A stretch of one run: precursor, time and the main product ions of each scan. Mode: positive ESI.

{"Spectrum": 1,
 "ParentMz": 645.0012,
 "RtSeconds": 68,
 "mzs": [199.166, 416.786, 494.056, 518.858, 577.894, 580.720, 643.359],
 "intensities": [621, 567, 729, 999, 459, 540, 702]}

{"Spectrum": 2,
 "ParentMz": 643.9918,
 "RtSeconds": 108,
 "mzs": [134.947, 282.111, 331.952, 384.814, 399.466, 420.104, 525.958, 541.180, 552.834, 563.911, 583.188, 598.757, 602.016, 603.768, 624.905, 641.009],
 "intensities": [377, 400, 400, 644, 688, 621, 644, 533, 733, 355, 444, 511, 488, 422, 400, 999]}

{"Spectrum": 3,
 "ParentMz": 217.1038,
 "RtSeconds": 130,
 "mzs": [105.070, 131.948, 136.909, 194.944, 195.001, 217.104],
 "intensities": [78, 94, 97, 68, 81, 999]}

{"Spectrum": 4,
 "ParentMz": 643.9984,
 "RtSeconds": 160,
 "mzs": [171.142, 183.175, 187.031, 279.837, 286.180, 329.060, 366.973, 391.983, 393.789, 416.120, 436.339, 436.751, 462.987, 470.847, 521.705, 529.806, 549.026, 549.632, 551.844, 559.901, 582.962, 589.742, 599.291, 606.632, 622.924, 624.055, 627.968, 641.078],
 "intensities": [447, 841, 526, 500, 999, 841, 631, 421, 605, 657, 736, 421, 657, 631, 447, 500, 552, 447, 552, 526, 868, 473, 526, 657, 657, 631, 473, 684]}

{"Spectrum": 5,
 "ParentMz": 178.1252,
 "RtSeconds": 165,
 "mzs": [119.050, 135.944, 137.917, 144.000, 154.968, 158.001, 164.982, 165.052, 167.041, 178.124],
 "intensities": [354, 56, 85, 67, 54, 59, 46, 108, 69, 999]}

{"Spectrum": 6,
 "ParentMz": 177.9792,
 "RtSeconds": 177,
 "mzs": [119.000, 119.050, 145.049, 149.009, 150.019, 161.095],
 "intensities": [306, 999, 423, 282, 400, 200]}

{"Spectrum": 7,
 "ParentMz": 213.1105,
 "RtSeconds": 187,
 "mzs": [144.001, 156.094, 188.924, 188.981, 198.949, 213.109],
 "intensities": [111, 72, 113, 47, 67, 999]}

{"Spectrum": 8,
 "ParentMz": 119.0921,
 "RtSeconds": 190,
 "mzs": [96.985, 108.039, 108.913, 119.094],
 "intensities": [449, 999, 674, 849]}

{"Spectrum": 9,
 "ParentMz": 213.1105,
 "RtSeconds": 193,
 "mzs": [131.927, 149.940, 160.049, 162.009, 167.953, 176.016, 188.997, 195.124, 213.109],
 "intensities": [62, 52, 118, 75, 131, 118, 92, 239, 999]}

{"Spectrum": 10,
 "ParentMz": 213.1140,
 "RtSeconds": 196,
 "mzs": [116.999, 129.095, 137.990, 139.954, 142.981, 143.990, 170.912, 187.790, 191.912, 194.944, 210.930],
 "intensities": [628, 857, 913, 656, 571, 656, 999, 913, 600, 514, 742]}

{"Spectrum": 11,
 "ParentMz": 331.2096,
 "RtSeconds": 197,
 "mzs": [127.086, 159.003, 164.995, 172.895, 208.942, 219.095, 237.913, 239.122, 263.062, 297.180, 309.047, 310.906, 324.062, 329.193, 331.209],
 "intensities": [100, 75, 59, 53, 56, 149, 84, 100, 75, 59, 100, 72, 78, 184, 999]}

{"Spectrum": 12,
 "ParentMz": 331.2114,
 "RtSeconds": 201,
 "mzs": [154.939, 179.978, 286.021, 307.069, 308.209, 321.010, 329.194, 331.209],
 "intensities": [35, 38, 21, 25, 21, 21, 148, 999]}

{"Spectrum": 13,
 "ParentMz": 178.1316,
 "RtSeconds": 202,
 "mzs": [91.050, 98.983, 112.028, 114.971, 119.050, 131.974, 136.931, 138.066, 153.937, 155.977, 159.003, 167.967, 168.016],
 "intensities": [240, 306, 586, 293, 999, 333, 466, 226, 320, 320, 293, 240, 373]}

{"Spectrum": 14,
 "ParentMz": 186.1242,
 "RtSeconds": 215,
 "mzs": [77.007, 83.088, 88.963, 101.949, 112.975, 117.982, 119.949, 121.065, 127.094, 135.084, 142.955, 143.973, 145.104, 146.089, 157.100, 159.975, 161.060, 161.975, 162.007, 163.114, 163.936, 166.096, 181.010, 181.126, 181.954, 186.128],
 "intensities": [56, 98, 85, 69, 141, 92, 82, 59, 187, 65, 65, 88, 157, 105, 88, 82, 65, 72, 108, 914, 75, 52, 56, 999, 65, 190]}

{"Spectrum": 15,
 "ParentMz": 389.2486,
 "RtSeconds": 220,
 "mzs": [147.120, 170.015, 175.071, 187.062, 194.926, 242.976, 246.920, 254.955, 256.843, 257.956, 265.147, 270.956, 285.949, 312.895, 322.204, 325.360, 342.014, 345.024, 346.989, 357.390, 371.152, 387.207, 389.253],
 "intensities": [97, 53, 57, 63, 66, 69, 82, 97, 107, 94, 104, 60, 66, 53, 82, 85, 94, 173, 50, 88, 104, 79, 999]}

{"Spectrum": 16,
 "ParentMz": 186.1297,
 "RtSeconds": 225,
 "mzs": [79.023, 93.039, 107.053, 107.951, 114.970, 115.977, 127.091, 127.974, 128.953, 129.139, 145.105, 161.970, 161.999, 162.971, 163.085, 163.115, 163.932, 164.035, 164.118, 181.126],
 "intensities": [74, 37, 43, 41, 97, 50, 173, 50, 58, 72, 206, 45, 41, 66, 134, 999, 47, 58, 68, 751]}

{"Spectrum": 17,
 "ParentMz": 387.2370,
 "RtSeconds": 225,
 "mzs": [149.907, 163.053, 163.111, 205.159, 274.966, 285.198, 286.200, 286.781, 292.000, 311.811, 321.205, 356.999, 368.272, 371.031, 385.300, 387.236],
 "intensities": [107, 140, 193, 180, 186, 173, 173, 146, 146, 193, 193, 233, 193, 213, 146, 999]}

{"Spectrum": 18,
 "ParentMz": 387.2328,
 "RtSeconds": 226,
 "mzs": [151.008, 183.971, 218.869, 229.205, 229.912, 230.987, 274.942, 300.888, 302.037, 331.200, 353.018, 385.294, 387.236],
 "intensities": [61, 68, 82, 75, 54, 71, 65, 92, 71, 68, 78, 65, 999]}

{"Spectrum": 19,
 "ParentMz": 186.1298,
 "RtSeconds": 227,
 "mzs": [75.028, 83.084, 90.950, 93.037, 107.052, 116.996, 117.976, 127.095, 135.082, 145.089, 145.107, 156.991, 161.100, 163.116, 163.945, 168.914, 174.986, 177.017, 181.125, 186.133],
 "intensities": [147, 66, 107, 125, 73, 61, 39, 176, 46, 61, 98, 76, 73, 999, 78, 54, 61, 42, 467, 107]}

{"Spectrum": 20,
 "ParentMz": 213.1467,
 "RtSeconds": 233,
 "mzs": [84.963, 121.024, 131.936, 133.997, 134.956, 147.990, 149.048, 155.068, 161.047, 162.011, 172.953, 188.934, 188.969, 189.002, 189.948, 191.001, 191.137, 195.119, 198.011, 200.094, 213.147],
 "intensities": [52, 63, 66, 52, 71, 52, 80, 66, 54, 71, 82, 68, 68, 63, 56, 78, 96, 160, 63, 73, 999]}

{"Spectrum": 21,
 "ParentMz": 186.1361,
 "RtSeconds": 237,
 "mzs": [75.030, 84.962, 89.042, 93.037, 103.056, 115.962, 118.942, 121.068, 127.096, 128.093, 136.086, 144.966, 145.102, 152.988, 159.963, 161.096, 163.117, 164.116, 176.939, 181.125, 181.945, 182.133, 186.133],
 "intensities": [165, 66, 90, 87, 93, 69, 60, 162, 474, 78, 108, 99, 78, 63, 63, 90, 999, 75, 69, 285, 96, 93, 141]}

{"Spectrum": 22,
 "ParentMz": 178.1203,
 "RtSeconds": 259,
 "mzs": [91.054, 98.986, 103.941, 119.050, 150.941, 172.931],
 "intensities": [426, 466, 360, 999, 320, 333]}

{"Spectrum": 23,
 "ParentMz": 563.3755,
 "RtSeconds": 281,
 "mzs": [144.030, 175.130, 333.210, 349.270, 361.664, 374.343, 396.829, 406.973, 416.931, 434.946, 478.989, 500.896, 563.381],
 "intensities": [27, 35, 30, 24, 37, 27, 39, 27, 27, 33, 31, 44, 999]}

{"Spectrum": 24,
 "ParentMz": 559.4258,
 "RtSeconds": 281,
 "mzs": [99.077, 113.965, 117.092, 120.854, 133.972, 157.117, 175.131, 190.864, 205.932, 213.010, 232.163, 234.167, 263.884, 264.936, 320.908, 327.221, 337.854, 349.249, 385.721, 436.958, 446.994, 483.844, 496.836, 525.494, 541.396, 542.406, 555.905, 559.430],
 "intensities": [200, 174, 999, 261, 191, 182, 426, 252, 278, 191, 139, 200, 209, 174, 182, 191, 174, 148, 235, 209, 174, 209, 174, 165, 869, 408, 148, 426]}

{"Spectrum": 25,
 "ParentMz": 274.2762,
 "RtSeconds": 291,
 "mzs": [96.086, 99.983, 106.088, 212.902, 244.064, 247.938, 256.248, 257.864, 274.273],
 "intensities": [67, 64, 67, 73, 64, 54, 64, 51, 999]}

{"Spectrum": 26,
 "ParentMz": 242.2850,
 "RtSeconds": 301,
 "mzs": [113.978, 160.124, 163.996, 181.153, 198.106, 215.063, 218.955, 224.029, 242.286],
 "intensities": [61, 64, 91, 100, 91, 76, 67, 58, 999]}

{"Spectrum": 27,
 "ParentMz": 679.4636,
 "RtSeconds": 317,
 "mzs": [140.999, 146.093, 193.897, 321.243, 322.253, 361.105, 365.124, 371.163, 392.128, 407.032, 435.925, 437.031, 441.034, 498.871, 559.235, 576.856, 595.003, 619.996, 622.046, 623.059, 632.899, 653.029, 659.028, 676.085, 676.196, 676.506, 677.465, 679.462],
 "intensities": [24, 35, 24, 24, 25, 26, 26, 36, 55, 23, 20, 24, 26, 23, 32, 26, 44, 45, 26, 29, 26, 21, 22, 31, 22, 23, 43, 999]}

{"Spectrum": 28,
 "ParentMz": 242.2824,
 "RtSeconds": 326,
 "mzs": [85.103, 142.952, 156.047, 162.908, 212.927, 242.286],
 "intensities": [100, 31, 56, 44, 44, 999]}

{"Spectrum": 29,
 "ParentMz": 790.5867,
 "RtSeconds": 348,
 "mzs": [115.069, 117.090, 135.098, 173.076, 175.131, 213.035, 232.087, 240.149, 279.198, 281.955, 343.225, 351.020, 357.010, 384.993, 394.971, 399.129, 465.342, 483.350, 494.267, 508.203, 567.279, 579.058, 687.483, 704.849, 728.707, 740.698, 773.623, 790.593],
 "intensities": [82, 293, 96, 147, 105, 115, 124, 124, 115, 105, 82, 119, 110, 82, 110, 92, 142, 124, 82, 96, 110, 202, 105, 142, 183, 105, 101, 999]}

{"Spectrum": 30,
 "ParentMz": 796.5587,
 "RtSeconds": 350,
 "mzs": [98.983, 136.969, 170.984, 228.910, 238.129, 341.229, 372.236, 462.866, 541.010, 549.045, 592.315, 608.849, 627.762, 681.556, 685.682, 731.133, 733.486, 738.044, 757.027, 757.094, 793.439, 793.572, 796.550],
 "intensities": [94, 87, 66, 63, 122, 84, 66, 105, 66, 80, 59, 94, 94, 59, 101, 70, 112, 91, 70, 84, 87, 87, 999]}

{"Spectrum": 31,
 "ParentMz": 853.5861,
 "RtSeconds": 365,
 "mzs": [117.087, 131.077, 138.981, 195.004, 198.923, 321.136, 323.003, 392.909, 421.232, 453.949, 459.168, 480.331, 498.805, 558.008, 643.045, 750.113, 754.640, 817.386, 849.635, 851.386, 853.591],
 "intensities": [54, 85, 57, 100, 54, 82, 82, 72, 64, 44, 67, 44, 93, 62, 51, 44, 54, 57, 206, 100, 999]}

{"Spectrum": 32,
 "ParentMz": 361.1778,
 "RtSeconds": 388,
 "mzs": [82.945, 126.019, 137.133, 234.982, 242.944, 244.055, 266.259, 269.025, 283.192, 318.955, 322.066, 327.266, 345.060, 361.174],
 "intensities": [67, 75, 83, 64, 55, 53, 44, 58, 75, 92, 50, 47, 80, 999]}

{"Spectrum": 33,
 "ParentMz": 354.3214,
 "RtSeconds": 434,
 "mzs": [75.026, 93.038, 95.018, 99.070, 103.055, 107.038, 117.082, 121.068, 125.065, 129.073, 131.084, 135.081, 147.083, 149.099, 167.184, 189.137, 190.873, 198.131, 200.114, 221.990, 255.097, 310.306, 313.296, 331.302, 332.307, 349.321, 352.209, 354.320],
 "intensities": [255, 71, 103, 113, 103, 97, 132, 77, 87, 135, 84, 174, 93, 122, 71, 126, 74, 97, 93, 81, 81, 77, 409, 999, 332, 142, 90, 612]}

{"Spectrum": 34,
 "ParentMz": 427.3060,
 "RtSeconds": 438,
 "mzs": [87.045, 175.128, 199.166, 202.162, 221.229, 284.819, 301.148, 302.146, 302.843, 305.853, 316.050, 317.156, 336.897, 345.238, 351.161, 384.731, 385.316, 403.321, 427.303],
 "intensities": [82, 50, 57, 53, 43, 48, 46, 105, 80, 41, 59, 53, 66, 41, 41, 57, 66, 46, 999]}

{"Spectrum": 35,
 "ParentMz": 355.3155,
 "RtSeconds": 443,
 "mzs": [75.025, 76.025, 77.005, 85.048, 93.041, 95.014, 97.054, 99.063, 107.053, 111.120, 117.074, 127.091, 131.087, 154.119, 163.115, 187.141, 252.221, 255.074, 275.207, 295.257, 313.291, 314.307, 331.303, 332.291, 333.289, 338.344, 349.308, 351.305],
 "intensities": [93, 73, 185, 83, 165, 89, 122, 116, 93, 112, 278, 93, 109, 93, 126, 76, 69, 73, 86, 79, 199, 116, 999, 69, 96, 99, 132, 86]}

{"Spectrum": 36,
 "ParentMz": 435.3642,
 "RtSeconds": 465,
 "mzs": [85.102, 98.985, 116.998, 118.995, 177.113, 180.981, 197.012, 214.102, 266.169, 297.268, 313.049, 392.954, 402.330],
 "intensities": [42, 999, 229, 65, 51, 56, 58, 53, 38, 60, 49, 58, 49]}

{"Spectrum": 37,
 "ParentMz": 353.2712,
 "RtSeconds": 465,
 "mzs": [93.039, 95.014, 95.052, 97.104, 107.055, 109.030, 112.121, 117.072, 123.082, 131.094, 135.083, 147.084, 156.993, 171.158, 231.217, 265.227, 283.174, 287.238, 295.288, 307.117, 311.277, 313.296, 325.823, 331.303, 331.908, 348.834, 349.312, 353.272],
 "intensities": [98, 173, 101, 104, 101, 69, 69, 160, 72, 124, 163, 144, 91, 82, 65, 59, 91, 62, 78, 75, 75, 356, 62, 999, 75, 88, 206, 121]}

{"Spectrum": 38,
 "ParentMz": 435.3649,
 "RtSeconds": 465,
 "mzs": [85.103, 98.985, 103.050, 119.087, 149.133, 157.995, 267.174],
 "intensities": [92, 999, 110, 95, 80, 71, 71]}

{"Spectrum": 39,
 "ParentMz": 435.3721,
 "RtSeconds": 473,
 "mzs": [85.100, 97.066, 98.985, 116.987, 130.091, 164.984, 184.169, 195.002, 248.154, 369.296, 416.204, 432.308, 433.282],
 "intensities": [93, 99, 999, 81, 99, 109, 62, 118, 65, 78, 59, 50, 112]}

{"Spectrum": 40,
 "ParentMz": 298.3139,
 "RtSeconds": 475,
 "mzs": [111.116, 160.910, 170.191, 255.095, 257.246, 257.267, 258.249, 283.029, 296.270, 298.311],
 "intensities": [90, 102, 74, 51, 77, 58, 99, 51, 74, 999]}

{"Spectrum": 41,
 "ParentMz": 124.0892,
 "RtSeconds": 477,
 "mzs": [83.060, 124.087],
 "intensities": [36, 999]}

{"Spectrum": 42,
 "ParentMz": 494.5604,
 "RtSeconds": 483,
 "mzs": [89.064, 98.990, 137.136, 183.209, 205.885, 256.304, 267.169, 269.289, 303.236, 315.803, 325.143, 327.190],
 "intensities": [622, 577, 666, 488, 688, 444, 622, 533, 511, 511, 488, 999]}

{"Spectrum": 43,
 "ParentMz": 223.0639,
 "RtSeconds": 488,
 "mzs": [114.950, 137.967, 149.137, 155.970, 177.958, 182.959, 200.973, 209.018, 223.062],
 "intensities": [305, 372, 423, 356, 508, 288, 559, 948, 999]}

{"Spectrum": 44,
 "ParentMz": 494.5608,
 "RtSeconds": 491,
 "mzs": [98.984, 155.008, 207.098, 230.190, 239.146, 247.236, 303.807, 319.095, 327.210, 345.216, 435.275, 453.330, 457.342, 459.438, 465.384, 475.392, 478.803, 479.419, 491.375, 492.556, 494.566],
 "intensities": [64, 68, 74, 64, 58, 103, 71, 52, 52, 90, 58, 74, 55, 61, 61, 77, 64, 84, 97, 87, 999]}

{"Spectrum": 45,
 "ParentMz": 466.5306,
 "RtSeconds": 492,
 "mzs": [126.024, 205.111, 223.067, 226.049, 285.017, 285.046, 295.163, 299.079, 407.232, 407.308, 421.335, 432.333, 466.536],
 "intensities": [63, 85, 74, 55, 107, 85, 55, 102, 44, 61, 52, 44, 999]}

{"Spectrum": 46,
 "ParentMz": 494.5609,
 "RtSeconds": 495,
 "mzs": [95.010, 98.981, 155.011, 173.094, 215.906, 267.173, 274.962, 364.181, 374.717, 421.356, 454.113, 454.181, 467.849, 492.224, 492.556, 494.566],
 "intensities": [76, 47, 76, 52, 69, 43, 52, 43, 40, 93, 83, 64, 62, 47, 43, 999]}

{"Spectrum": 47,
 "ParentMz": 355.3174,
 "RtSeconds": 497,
 "mzs": [77.007, 78.005, 79.016, 88.080, 97.042, 107.053, 117.073, 127.081, 131.089, 139.078, 147.088, 148.087, 149.099, 161.132, 170.098, 186.912, 296.289, 309.269, 313.287, 314.296, 330.893, 331.304, 332.309, 333.292, 349.311, 351.317, 353.284, 355.313],
 "intensities": [168, 78, 132, 84, 87, 66, 81, 102, 69, 69, 194, 81, 87, 78, 69, 90, 57, 57, 320, 60, 57, 999, 153, 155, 461, 66, 66, 368]}

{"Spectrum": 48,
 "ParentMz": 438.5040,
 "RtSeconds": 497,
 "mzs": [85.106, 98.986, 213.057, 239.152, 376.187, 380.208, 438.506],
 "intensities": [55, 602, 60, 48, 65, 39, 999]}

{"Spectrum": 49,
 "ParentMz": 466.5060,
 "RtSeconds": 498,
 "mzs": [107.089, 137.029, 191.147, 229.197, 248.158, 275.801, 288.112, 297.199, 341.283, 466.500],
 "intensities": [82, 145, 101, 75, 82, 82, 63, 78, 67, 999]}

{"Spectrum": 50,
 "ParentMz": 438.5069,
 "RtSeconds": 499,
 "mzs": [98.985, 113.129, 213.009, 243.292, 267.179, 270.323, 303.116, 342.269, 379.101, 395.155, 401.784, 421.363, 436.195, 436.378, 438.507],
 "intensities": [354, 73, 92, 61, 86, 70, 58, 64, 76, 86, 76, 67, 58, 61, 999]}

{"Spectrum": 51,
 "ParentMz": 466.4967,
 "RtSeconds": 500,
 "mzs": [127.017, 156.952, 180.914, 189.165, 323.277, 352.188, 369.013, 454.093, 464.039, 464.964],
 "intensities": [605, 447, 552, 815, 789, 631, 500, 999, 421, 657]}

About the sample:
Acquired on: maXis
Study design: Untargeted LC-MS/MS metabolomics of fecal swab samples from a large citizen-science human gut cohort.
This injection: run type: blank
Title: AmericanGut3K dataset
